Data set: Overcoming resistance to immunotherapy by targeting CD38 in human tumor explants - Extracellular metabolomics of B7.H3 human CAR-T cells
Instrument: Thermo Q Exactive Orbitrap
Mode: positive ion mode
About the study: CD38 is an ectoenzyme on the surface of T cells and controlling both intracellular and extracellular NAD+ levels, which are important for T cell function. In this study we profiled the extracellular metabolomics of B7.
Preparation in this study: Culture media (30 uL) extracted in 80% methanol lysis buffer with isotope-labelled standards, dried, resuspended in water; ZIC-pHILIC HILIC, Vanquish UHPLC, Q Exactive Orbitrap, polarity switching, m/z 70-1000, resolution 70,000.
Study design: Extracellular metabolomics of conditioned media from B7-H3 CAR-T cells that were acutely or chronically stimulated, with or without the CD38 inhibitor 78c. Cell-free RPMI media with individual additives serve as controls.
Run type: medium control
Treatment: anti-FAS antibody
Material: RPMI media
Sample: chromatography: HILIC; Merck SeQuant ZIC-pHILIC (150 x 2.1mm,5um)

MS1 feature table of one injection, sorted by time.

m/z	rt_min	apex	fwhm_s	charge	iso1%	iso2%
140.079	4.95	7.0e5	15	-	-	-
132.053	4.95	6.5e5	18	-	-	-
178.118	4.95	4.3e5	16	-	-	-
217.140	4.95	3.8e5	9	-	-	-
108.053	4.95	3.6e5	14	-	-	-
256.129	4.95	3.6e5	18	-	-	-
110.078	4.95	3.4e5	9	-	-	-
395.127	4.97	2.2e6	25	-	-	-
230.114	4.97	1.9e6	21	-	-	-
307.111	4.97	1.8e6	39	-	-	-
268.134	4.97	1.7e6	17	-	-	-
120.046	4.97	1.4e6	16	-	-	-
124.085	4.97	1.1e6	16	-	-	-
247.092	4.97	1.0e6	18	-	-	-
166.101	4.97	8.1e5	11	-	-	-
347.104	4.97	5.3e5	8	-	-	-
393.069	4.97	5.3e5	26	-	-	-
93.070	4.97	4.5e5	18	-	-	-
275.139	4.97	3.9e5	28	-	-	-
271.093	4.97	3.9e5	7	-	-	-
174.076	4.97	3.5e5	28	-	-	-
325.122	4.99	1.7e6	43	-	-	-
356.125	4.99	6.7e5	21	-	-	-
120.090	4.99	6.6e5	13	-	-	-
192.102	4.99	5.7e5	29	-	-	-
404.218	5.01	1.1e6	17	-	-	-
189.124	5.01	7.2e5	40	-	-	-
172.080	5.01	5.4e5	38	-	-	-
220.070	5.01	3.4e5	10	-	-	-
491.235	5.01	3.2e5	12	-	-	-
278.149	5.03	7.1e5	25	-	-	-
311.160	5.03	4.6e5	14	-	-	-
199.108	5.03	4.0e5	25	-	-	-
251.095	5.03	3.1e5	12	-	-	-
158.064	5.03	3.1e5	23	-	-	-
126.066	5.05	8.9e5	38	-	-	-
137.082	5.05	7.9e5	9	-	-	-
122.071	5.05	6.3e5	22	-	-	-
340.114	5.05	6.2e5	29	-	-	-
151.098	5.05	5.2e5	7	-	-	-
120.047	5.05	4.2e5	8	-	-	-
179.093	5.05	3.9e5	21	-	-	-
212.128	5.05	3.9e5	22	-	-	-
181.108	5.05	3.1e5	16	-	-	-
212.103	5.07	6.7e5	26	-	-	-
136.087	5.07	5.7e5	15	-	-	-
193.109	5.07	5.1e5	9	-	-	-
162.076	5.07	4.8e5	25	-	-	-
109.101	5.07	4.3e5	25	-	-	-
152.093	5.07	4.1e5	21	-	-	-
397.133	5.07	3.6e5	13	-	-	-
129.066	5.09	1.7e6	17	-	-	-
398.128	5.09	7.2e5	35	-	-	-
127.050	5.09	6.2e5	32	-	-	-
177.103	5.09	5.8e5	37	-	-	-
259.137	5.09	4.3e5	25	-	-	-
168.113	5.09	3.9e5	28	-	-	-
213.104	5.09	3.6e5	9	-	-	-
110.060	5.09	3.5e5	8	-	-	-
157.061	5.11	3.0e6	28	-	-	-
186.076	5.11	2.9e6	18	1	10	-
290.087	5.11	1.0e6	49	-	-	-
189.074	5.11	1.0e6	14	-	-	-
234.149	5.11	7.9e5	16	-	-	-
222.080	5.11	6.0e5	12	-	-	-
297.108	5.11	3.9e5	12	-	-	-
130.086	5.11	3.2e5	23	-	-	-
137.039	5.13	8.9e5	13	-	-	-
615.230	5.13	3.4e5	17	-	-	-
124.087	5.14	1.5e6	7	-	-	-
137.071	5.14	1.2e6	7	-	-	-
158.093	5.14	6.9e5	35	-	-	-
158.081	5.14	5.6e5	24	-	-	-
261.108	5.14	4.9e5	23	-	-	-
187.225	5.14	4.9e5	20	-	-	-
168.066	5.14	4.5e5	18	-	-	-
119.035	5.14	4.5e5	5	-	-	-
258.134	5.16	2.6e6	31	-	-	-
173.045	5.16	2.2e6	23	-	-	-
201.124	5.16	1.2e6	18	-	-	-
160.061	5.16	1.2e6	18	-	-	-
114.055	5.16	1.0e6	21	-	-	-
112.039	5.16	4.7e5	17	-	-	-
211.072	5.16	4.3e5	18	-	-	-
273.108	5.16	3.7e5	23	-	-	-
335.072	5.16	3.2e5	10	-	-	-
168.077	5.16	3.1e5	22	-	-	-
201.087	5.18	2.5e6	15	1	9	-
137.040	5.18	2.1e6	5	-	-	-
230.139	5.18	2.1e6	32	-	-	-
125.071	5.18	2.0e6	20	-	-	-
73.076	5.18	1.8e6	5	-	-	-
144.982	5.18	1.6e6	23	-	-	-
139.098	5.18	1.5e6	15	-	-	-
102.055	5.18	1.4e6	18	-	-	-
257.077	5.18	1.4e6	6	-	-	-
155.034	5.18	1.4e6	23	-	-	-
144.066	5.18	1.3e6	18	-	-	-
98.071	5.18	1.3e6	5	-	-	-
123.081	5.18	1.3e6	12	-	-	-
394.188	5.18	1.2e6	12	-	-	-
248.149	5.18	1.0e6	26	-	-	-
123.055	5.18	9.8e5	21	-	-	-
199.072	5.18	9.4e5	14	-	-	-
312.152	5.18	8.4e5	12	-	-	-
183.077	5.18	8.3e5	18	-	-	-
252.034	5.18	7.9e5	30	-	-	-
234.077	5.18	7.5e5	37	-	-	-
273.119	5.18	6.9e5	14	-	-	-
510.226	5.18	6.5e5	14	-	-	-
308.117	5.18	6.3e5	13	-	-	-
151.087	5.18	5.6e5	18	-	-	-
320.151	5.18	5.4e5	25	-	-	-
184.061	5.18	5.3e5	24	-	-	-
152.047	5.18	4.7e5	20	-	-	-
84.045	5.18	4.4e5	10	-	-	-
172.061	5.18	4.2e5	13	-	-	-
137.036	5.18	4.0e5	12	-	-	-
87.055	5.18	3.8e5	16	-	-	-
98.097	5.18	3.8e5	15	-	-	-
279.159	5.18	3.6e5	22	-	-	-
243.098	5.18	3.5e5	25	-	-	-
160.025	5.18	3.4e5	10	-	-	-
255.098	5.20	3.3e6	35	-	-	-
128.071	5.20	1.3e6	41	-	-	-
203.103	5.20	1.2e6	17	-	-	-
240.109	5.20	9.8e5	12	-	-	-
242.114	5.20	9.1e5	18	-	-	-
195.077	5.20	9.0e5	16	-	-	-
137.088	5.20	6.9e5	14	-	-	-
138.055	5.20	6.6e5	22	-	-	-
101.071	5.20	5.7e5	9	-	-	-
117.066	5.20	4.0e5	20	-	-	-
511.138	5.20	3.5e5	12	-	-	-
139.087	5.20	3.4e5	18	-	-	-
280.139	5.20	3.3e5	49	-	-	-
392.288	5.20	3.1e5	23	-	-	-
169.134	5.20	3.1e5	21	-	-	-
228.098	5.22	2.9e6	12	1	10	-
364.136	5.22	1.2e6	10	1	19	-
415.098	5.22	7.0e5	40	-	-	-
313.092	5.22	5.9e5	6	-	-	-
89.071	5.22	4.9e5	12	-	-	-
113.048	5.22	4.4e5	9	-	-	-
109.076	5.22	4.3e5	15	-	-	-
74.097	5.22	4.2e5	25	-	-	-
310.148	5.22	3.6e5	6	-	-	-
124.063	5.24	1.2e6	17	-	-	-
314.088	5.24	1.1e6	9	-	-	-
176.092	5.24	8.9e5	16	-	-	-
220.082	5.24	5.1e5	25	-	-	-
283.140	5.24	5.0e5	17	-	-	-
248.094	5.24	4.7e5	12	-	-	-
282.118	5.24	4.7e5	14	-	-	-
207.124	5.24	4.6e5	31	-	-	-
173.083	5.24	4.5e5	12	-	-	-
210.114	5.24	4.4e5	13	-	-	-
87.064	5.24	4.0e5	28	-	-	-
152.071	5.24	3.5e5	7	-	-	-
130.159	5.26	2.7e6	26	1	9	-
175.002	5.26	2.2e6	16	-	-	-
295.066	5.26	1.9e6	14	1	14	-
262.165	5.26	1.4e6	24	-	-	-
273.085	5.26	1.0e6	12	-	-	-
156.066	5.26	8.4e5	20	-	-	-
119.035	5.26	8.3e5	12	-	-	-
194.085	5.26	7.7e5	23	-	-	-
147.085	5.26	7.2e5	32	-	-	-
200.055	5.26	6.9e5	15	-	-	-
178.072	5.26	6.5e5	16	-	-	-
95.060	5.26	5.7e5	30	-	-	-
126.055	5.26	5.1e5	32	-	-	-
110.035	5.26	5.1e5	13	-	-	-
172.097	5.26	5.0e5	17	-	-	-
240.098	5.26	4.6e5	24	-	-	-
128.082	5.26	4.5e5	35	-	-	-
123.041	5.26	4.3e5	23	-	-	-
170.093	5.26	4.1e5	28	-	-	-
178.123	5.26	4.1e5	32	-	-	-
100.076	5.26	3.9e5	20	-	-	-
171.149	5.26	3.4e5	22	-	-	-
272.129	5.26	3.3e5	6	-	-	-
142.123	5.26	3.3e5	22	-	-	-
142.050	5.28	2.1e6	15	1	8	-
273.126	5.28	1.5e6	8	-	-	-
174.089	5.28	9.1e5	15	-	-	-
124.039	5.28	7.4e5	14	-	-	-
173.100	5.28	7.2e5	10	-	-	-
185.056	5.28	6.3e5	12	-	-	-
153.066	5.28	5.5e5	23	-	-	-
256.101	5.28	5.3e5	33	-	-	-
283.122	5.28	5.0e5	18	-	-	-
168.063	5.28	5.0e5	16	-	-	-
99.055	5.28	4.2e5	24	-	-	-
284.124	5.28	4.1e5	8	-	-	-
222.124	5.28	3.6e5	8	-	-	-
115.087	5.28	3.4e5	14	-	-	-
509.218	5.30	1.4e6	67	-	-	-
137.054	5.30	4.8e5	13	-	-	-
214.144	5.30	4.8e5	17	-	-	-
